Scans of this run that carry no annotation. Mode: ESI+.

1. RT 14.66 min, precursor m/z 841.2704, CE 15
839.567	57
838.896	53
836.968	45
831.316	62
830.463	60
830.141	45
829.551	66
829.217	52
825.004	73
824.493	59
823.035	49
815.133	44
810.443	64
743.490	64
717.932	47
717.435	74
631.912	49
147.042	60
129.103	100
120.080	56
86.097	70
84.081	75

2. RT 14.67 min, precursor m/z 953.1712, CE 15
953.183	47
951.256	99
951.044	99
950.766	81
949.704	47
949.635	55
948.932	52
948.865	53
942.858	47
942.511	50
940.623	49
936.094	60
925.615	49
924.567	47
921.944	51
886.997	54
845.731	91
832.658	61
783.129	61
718.437	74
717.427	60
129.103	100

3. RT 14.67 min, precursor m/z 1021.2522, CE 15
1021.252	100
1019.229	23
1018.170	29
1017.283	17
1016.553	19
1013.407	17
1013.140	33
1006.735	16
1006.286	38
998.055	15
989.292	15
988.341	16
986.519	15
985.285	26
983.051	29
979.911	19
972.667	16
956.411	15
939.138	19
825.495	20
824.999	22
741.688	15

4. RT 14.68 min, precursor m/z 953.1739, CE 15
950.695	76
950.566	54
946.871	100
946.460	56
941.551	43
940.524	49
939.742	57
939.383	75
930.870	47
928.388	85
918.055	46
907.960	64
894.319	64
888.045	47
886.125	65
859.057	48
857.697	58
843.437	51
839.263	50
838.931	87
809.549	80
206.037	77

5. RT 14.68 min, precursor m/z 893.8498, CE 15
893.854	38
892.222	40
891.659	47
891.419	38
891.227	42
890.196	35
889.998	66
885.975	35
883.336	35
883.094	33
881.154	100
880.745	34
879.648	44
869.432	34
863.988	34
839.261	38
830.117	54
824.995	51
818.216	80
342.130	41
129.102	48
84.082	52

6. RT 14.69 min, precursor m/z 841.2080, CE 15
839.584	68
839.316	51
837.677	59
837.487	100
836.034	96
832.200	73
830.142	79
826.370	49
825.712	96
824.995	48
824.494	56
823.111	53
792.222	52
761.592	78
717.925	80
699.393	66
631.911	54
336.234	57
129.102	99
120.080	64
86.097	65
84.080	69

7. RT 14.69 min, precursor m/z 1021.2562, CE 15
1021.267	45
1021.253	100
1019.598	35
1019.138	25
1018.748	43
1018.367	25
1018.169	34
1016.865	73
1016.099	74
1014.538	39
1007.974	29
1007.902	34
998.420	28
996.860	39
987.399	28
976.926	53
956.183	69
911.462	35
824.989	25
824.490	43
777.321	25
631.410	35

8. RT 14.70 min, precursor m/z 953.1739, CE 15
953.183	37
950.714	100
950.373	45
949.383	55
946.610	33
942.566	37
942.410	66
941.968	34
941.578	45
940.707	53
936.073	36
934.362	34
933.033	40
932.929	68
931.418	67
926.789	85
925.462	57
924.322	80
923.797	40
834.960	40
717.425	42
129.103	44

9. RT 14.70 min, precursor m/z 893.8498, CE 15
893.840	70
891.974	55
891.891	48
891.647	58
891.096	48
890.903	78
886.400	51
883.941	43
883.791	57
882.251	52
881.901	61
880.558	45
879.103	52
878.024	57
869.700	77
865.698	45
861.783	52
832.973	68
824.994	55
717.938	46
717.430	100
129.102	48

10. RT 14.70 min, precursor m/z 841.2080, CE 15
839.359	76
839.254	78
839.185	65
839.053	69
835.895	89
834.570	51
833.149	52
825.252	54
824.495	48
820.664	72
816.374	55
788.904	45
776.739	69
772.795	47
754.364	82
750.108	46
739.022	62
717.933	65
717.429	93
574.870	74
129.102	100
84.081	51

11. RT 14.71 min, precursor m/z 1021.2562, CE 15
1019.421	41
1018.692	47
1018.232	43
1018.177	100
1018.054	46
1016.775	54
1016.370	42
1016.008	48
1014.458	47
1011.998	40
1011.944	85
1006.702	58
1005.364	40
1004.684	50
988.580	55
967.721	42
963.581	41
949.955	39
876.432	47
852.654	39
825.001	43
326.801	42

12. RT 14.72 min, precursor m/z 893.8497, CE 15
893.845	69
892.160	41
891.820	30
891.540	43
891.472	29
890.892	30
890.530	32
889.255	40
887.845	31
884.588	31
883.410	37
881.004	48
876.396	100
875.849	50
869.887	33
869.660	46
844.313	39
825.978	51
825.866	50
170.852	36
165.143	37
129.103	43

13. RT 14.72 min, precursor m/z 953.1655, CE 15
951.097	57
949.990	48
948.610	45
946.311	74
944.733	76
941.619	61
934.934	46
933.349	73
932.079	44
930.760	81
918.351	100
912.066	54
910.387	43
908.729	46
906.296	49
906.265	51
901.486	50
890.521	49
824.999	43
661.286	43
129.102	48
84.081	47

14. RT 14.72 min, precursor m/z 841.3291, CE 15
839.035	71
838.998	44
834.594	100
833.092	78
824.498	63
823.928	39
820.909	38
816.752	43
815.054	54
783.610	57
779.073	49
730.331	39
717.927	39
699.731	69
673.142	77
631.411	48
436.865	45
215.140	45
129.103	96
120.080	48
86.098	40
84.081	47

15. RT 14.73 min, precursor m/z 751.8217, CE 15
734.543	79
725.138	59
712.524	71
697.138	93
694.051	54
693.388	100
692.188	94
690.114	61
673.207	97
670.241	80
663.446	63
654.796	56
652.862	53
652.359	69
640.128	67
573.993	58
365.733	78
155.805	67
129.102	71
110.072	62
86.097	78
84.081	71

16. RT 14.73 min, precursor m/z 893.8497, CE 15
893.848	100
892.302	43
891.291	40
888.599	50
888.553	49
885.659	42
885.292	40
885.194	43
884.694	54
882.693	85
882.644	43
881.956	49
879.121	47
869.315	47
860.994	43
847.412	40
824.364	47
796.911	48
773.971	53
717.431	39
129.103	38
84.081	40

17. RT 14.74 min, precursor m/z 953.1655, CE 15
951.594	100
951.328	65
951.298	72
949.470	67
947.551	70
946.111	67
942.288	85
942.080	83
941.297	73
939.771	56
939.348	94
935.928	76
933.134	70
916.299	57
910.779	92
905.903	56
899.604	53
824.995	54
824.496	89
770.470	89
717.434	58
120.080	72

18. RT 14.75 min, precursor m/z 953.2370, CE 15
943.382	37
940.430	65
923.028	37
921.626	39
914.746	37
911.464	48
900.448	41
899.253	56
897.043	100
895.597	52
890.751	43
884.978	41
870.482	35
868.744	38
851.015	55
844.308	57
844.244	41
839.818	46
796.408	50
795.866	38
677.498	41
673.529	62

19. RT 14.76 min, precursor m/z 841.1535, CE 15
839.421	17
831.541	25
827.356	21
826.312	28
822.009	17
820.154	100
816.965	25
814.248	40
811.047	28
798.772	17
795.432	21
789.187	19
748.648	17
745.949	17
717.931	37
717.431	31
646.011	19
640.588	18
550.463	17
520.047	19
260.211	22
129.105	26

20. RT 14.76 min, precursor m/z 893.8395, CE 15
891.876	56
891.650	100
891.562	47
888.410	41
887.384	43
883.339	53
882.845	83
880.981	56
880.559	47
880.341	35
872.805	34
866.621	39
862.177	41
855.446	44
849.820	57
846.321	49
844.075	42
843.464	39
825.006	38
824.503	50
810.624	44
717.930	37

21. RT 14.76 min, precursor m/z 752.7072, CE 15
747.201	47
717.934	68
717.430	76
710.952	55
710.413	100
704.518	61
689.367	70
675.703	53
670.362	46
663.352	94
656.100	52
610.189	48
594.998	58
589.312	39
575.232	50
483.741	47
479.283	46
387.792	41
364.231	41
159.079	53
129.102	90
120.082	43

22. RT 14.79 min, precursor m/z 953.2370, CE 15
916.818	50
910.011	47
890.455	100
888.883	50
869.697	42
860.545	82
847.474	43
844.467	42
837.940	51
824.494	96
773.980	46
753.765	69
717.935	57
693.150	75
615.374	56
573.425	41
536.181	51
419.199	43
402.162	41
344.094	51
207.113	54
181.059	55

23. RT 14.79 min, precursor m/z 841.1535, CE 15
838.082	100
830.203	44
824.502	54
815.778	64
812.137	54
796.684	58
791.362	61
781.711	47
741.450	54
729.420	44
718.054	69
717.926	64
698.917	47
687.894	86
662.321	66
618.366	59
595.339	63
572.826	43
537.789	51
499.779	56
496.802	44
387.257	59

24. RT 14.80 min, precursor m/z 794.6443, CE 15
790.518	47
773.228	39
770.779	100
764.435	35
712.144	51
688.926	51
688.908	38
679.846	34
672.080	46
665.882	46
665.380	41
659.379	77
633.309	35
607.340	46
573.823	41
516.325	34
476.284	42
464.257	33
449.249	39
358.176	42
303.214	37
245.127	37

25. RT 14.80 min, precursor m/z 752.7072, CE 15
717.934	63
701.384	55
677.388	45
643.891	74
636.162	54
620.373	53
618.020	72
605.904	100
586.838	54
570.501	45
564.639	50
561.145	58
558.335	51
522.766	45
431.232	64
354.217	63
297.959	55
235.149	45
87.055	61
86.096	60
84.083	86
84.045	81

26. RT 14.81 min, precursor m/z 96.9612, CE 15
95.012	29
79.871	100
78.914	28
69.880	37
54.998	56

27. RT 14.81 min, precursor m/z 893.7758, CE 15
890.514	43
890.408	32
882.804	26
876.927	46
873.133	62
869.212	44
865.224	100
833.853	42
832.853	83
824.987	59
809.197	24
804.563	32
773.971	23
772.885	24
761.575	35
722.415	31
717.943	33
689.298	27
550.007	37
321.193	24
197.809	53
129.102	29

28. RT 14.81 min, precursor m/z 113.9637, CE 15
100.588	100

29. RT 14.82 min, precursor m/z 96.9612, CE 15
70.819	100

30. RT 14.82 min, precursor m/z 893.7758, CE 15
892.190	47
887.518	41
879.449	100
865.080	76
846.165	30
825.448	33
824.993	30
776.340	64
713.383	36
702.049	30
692.897	44
650.592	43
497.712	31
494.126	30
491.225	36
449.229	29
429.337	47
409.045	29
334.840	29
333.732	30
170.092	51
129.101	39

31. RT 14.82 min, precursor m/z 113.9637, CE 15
113.963	100

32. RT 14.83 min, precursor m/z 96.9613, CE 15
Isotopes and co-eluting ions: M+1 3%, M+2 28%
83.162	38
79.267	87
72.922	79
69.194	23
66.743	21
65.645	11
62.696	17
59.310	21
55.430	11
52.989	100
52.525	13
51.537	15

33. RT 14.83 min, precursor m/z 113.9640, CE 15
113.963	39
112.307	100

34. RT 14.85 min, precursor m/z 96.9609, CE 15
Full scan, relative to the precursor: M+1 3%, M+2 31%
92.105	73
84.803	100
83.468	68
61.143	95
55.361	64

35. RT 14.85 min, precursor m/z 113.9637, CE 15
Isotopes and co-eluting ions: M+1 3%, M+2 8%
104.200	19
102.439	100
77.657	61
61.481	33
55.770	32
54.149	87
51.553	42

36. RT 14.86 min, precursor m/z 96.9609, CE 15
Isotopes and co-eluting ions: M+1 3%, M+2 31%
81.739	100

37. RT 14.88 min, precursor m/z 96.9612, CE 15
87.026	14
84.911	100
74.951	32
65.993	12
57.056	23

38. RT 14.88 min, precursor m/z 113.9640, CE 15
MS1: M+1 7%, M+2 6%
101.516	29
86.757	26
86.576	100
85.578	40
66.246	29

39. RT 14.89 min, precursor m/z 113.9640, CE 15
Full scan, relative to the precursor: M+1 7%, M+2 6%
99.369	48
77.039	27
68.980	100

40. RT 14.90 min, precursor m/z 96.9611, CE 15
92.928	70
92.714	28
90.343	49
87.808	48
79.722	37
77.528	65
74.110	100
73.412	51
68.447	39
67.508	66
67.121	70
61.008	21
60.951	63
58.134	99
57.114	42
55.848	30
54.101	34
51.252	31

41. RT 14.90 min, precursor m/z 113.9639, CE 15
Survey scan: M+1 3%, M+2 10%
84.476	100
72.936	6

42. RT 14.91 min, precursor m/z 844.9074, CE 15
804.231	30
791.325	30
787.978	100
763.607	47
692.049	35
676.222	36
667.045	72
659.596	48
658.559	74
627.854	39
624.326	35
574.875	31
539.259	46
473.878	57
430.225	52
429.749	61
286.053	56
217.092	34
211.107	32
181.061	43
141.067	48
114.087	42

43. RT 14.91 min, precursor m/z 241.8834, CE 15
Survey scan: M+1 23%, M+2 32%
215.791	7
211.821	10
203.851	6
200.094	4
185.867	5
182.954	19
176.952	6
173.868	6
173.003	15
166.938	4
156.890	11
155.098	100
145.916	8
143.859	6
140.871	15
116.094	11
112.021	4

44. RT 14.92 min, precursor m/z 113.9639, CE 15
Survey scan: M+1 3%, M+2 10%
92.895	100

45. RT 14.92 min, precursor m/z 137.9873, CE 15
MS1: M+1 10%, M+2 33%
71.343	100

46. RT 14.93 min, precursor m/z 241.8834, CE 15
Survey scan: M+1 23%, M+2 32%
231.896	15
190.876	21
188.119	10
184.865	18
182.871	100
178.176	10
173.863	52
155.859	12
152.916	11
151.918	10
140.895	31
137.870	17
128.883	19
127.887	21
116.952	18

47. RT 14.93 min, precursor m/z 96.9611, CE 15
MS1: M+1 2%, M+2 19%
95.054	17
91.846	44
84.029	26
80.670	15
74.162	52
68.433	16
64.372	19
64.121	22
61.790	16
59.611	35
56.975	100

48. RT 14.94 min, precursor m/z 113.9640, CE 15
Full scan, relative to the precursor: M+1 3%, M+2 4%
86.855	100

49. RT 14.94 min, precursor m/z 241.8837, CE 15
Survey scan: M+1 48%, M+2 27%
202.075	24
185.884	22
173.039	27
172.862	100
158.883	54
156.887	35
156.866	35
154.899	22
153.870	20
144.868	65
144.053	38
128.922	36
101.950	20
72.937	54

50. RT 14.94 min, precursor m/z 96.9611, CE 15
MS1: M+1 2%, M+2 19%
86.111	100

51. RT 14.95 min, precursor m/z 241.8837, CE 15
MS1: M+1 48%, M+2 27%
192.868	25
171.875	35
170.060	42
156.887	43
154.865	31
143.859	38
139.863	55
138.981	69
136.933	100
134.901	48
121.950	32
115.964	34
72.939	60

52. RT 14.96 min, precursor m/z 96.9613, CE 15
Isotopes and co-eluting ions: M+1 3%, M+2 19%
81.008	34
78.683	77
75.562	47
74.601	43
71.983	100
58.729	70

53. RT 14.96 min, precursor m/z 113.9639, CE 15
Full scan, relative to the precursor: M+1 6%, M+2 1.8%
98.909	82
88.211	100

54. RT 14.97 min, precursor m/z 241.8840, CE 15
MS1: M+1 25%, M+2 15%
217.117	6
211.155	24
211.033	3
210.994	3
210.974	100
172.863	3
170.920	4
170.119	3
165.871	8
155.863	3
140.895	10
130.111	4
128.963	4
114.957	4
113.965	4
111.094	3
74.939	5
72.937	7
71.942	4

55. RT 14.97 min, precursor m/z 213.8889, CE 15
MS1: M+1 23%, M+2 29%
185.035	20
173.869	22
156.864	15
155.860	16
145.923	13
133.042	15
131.932	18
122.948	24
107.058	13
100.934	100
97.960	29
86.953	23

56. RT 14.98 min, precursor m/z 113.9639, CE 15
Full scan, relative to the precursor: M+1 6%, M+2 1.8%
59.768	100

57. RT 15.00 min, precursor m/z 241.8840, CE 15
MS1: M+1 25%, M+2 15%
218.825	26
195.941	100
184.862	37
183.921	94
172.859	54
157.897	30
156.944	35
155.862	28
152.903	54
147.043	30
140.870	43
120.092	67
116.975	31
101.063	44
93.071	54
71.951	43

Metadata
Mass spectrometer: Waters SYNAPT G2-S
